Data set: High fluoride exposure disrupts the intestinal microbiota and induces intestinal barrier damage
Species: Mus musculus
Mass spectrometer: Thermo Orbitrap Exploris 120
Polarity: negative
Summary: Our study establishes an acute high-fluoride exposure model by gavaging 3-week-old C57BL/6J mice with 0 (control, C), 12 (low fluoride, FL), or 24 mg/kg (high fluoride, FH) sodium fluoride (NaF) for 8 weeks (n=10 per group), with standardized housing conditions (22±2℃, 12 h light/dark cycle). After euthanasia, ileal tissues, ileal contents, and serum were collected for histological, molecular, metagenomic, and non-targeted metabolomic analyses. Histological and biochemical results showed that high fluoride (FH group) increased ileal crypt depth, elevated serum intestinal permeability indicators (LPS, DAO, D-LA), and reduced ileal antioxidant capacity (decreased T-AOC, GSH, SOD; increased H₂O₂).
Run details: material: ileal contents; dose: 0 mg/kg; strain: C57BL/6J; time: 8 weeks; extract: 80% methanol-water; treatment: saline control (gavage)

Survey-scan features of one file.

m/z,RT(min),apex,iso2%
144.0451,4.05,2.6e6,-
259.0640,4.05,2.0e6,-
894.5008,4.05,1.2e6,-
225.0765,4.05,1.1e6,-
462.2852,4.05,5.2e5,-
533.3120,4.05,5.0e5,-
343.1209,4.06,1.2e6,-
519.3790,4.06,9.2e5,-
784.1984,4.06,8.4e5,-
544.3379,4.06,2.9e6,-
537.2688,4.06,2.2e6,-
367.0962,4.06,2.1e6,-
243.1232,4.06,1.7e6,-
349.2010,4.06,1.0e6,-
521.3586,4.06,9.6e5,-
401.1266,4.06,8.8e5,-
569.3324,4.06,2.2e6,-
301.1650,4.06,1.0e6,-
507.2580,4.06,7.2e5,-
656.3105,4.06,6.8e5,-
561.3644,4.06,6.6e5,-
563.2876,4.06,5.5e5,-
269.1389,4.06,5.4e5,-
470.2285,4.07,1.2e6,-
337.0380,4.07,2.6e6,-
503.2313,4.07,1.8e6,-
547.3862,4.07,1.2e6,-
319.1653,4.07,7.9e5,-
281.1228,4.07,4.7e5,-
529.2451,4.07,4.5e5,-
333.1370,4.08,9.1e5,-
245.1389,4.08,7.4e5,-
670.3842,4.08,5.7e5,-
594.2390,4.08,4.9e5,-
289.1204,4.08,4.6e5,-
255.1597,4.08,1.5e6,-
128.0682,4.08,1.4e6,-
580.2540,4.08,1.0e6,-
381.1114,4.08,7.2e5,-
569.1671,4.08,5.1e5,-
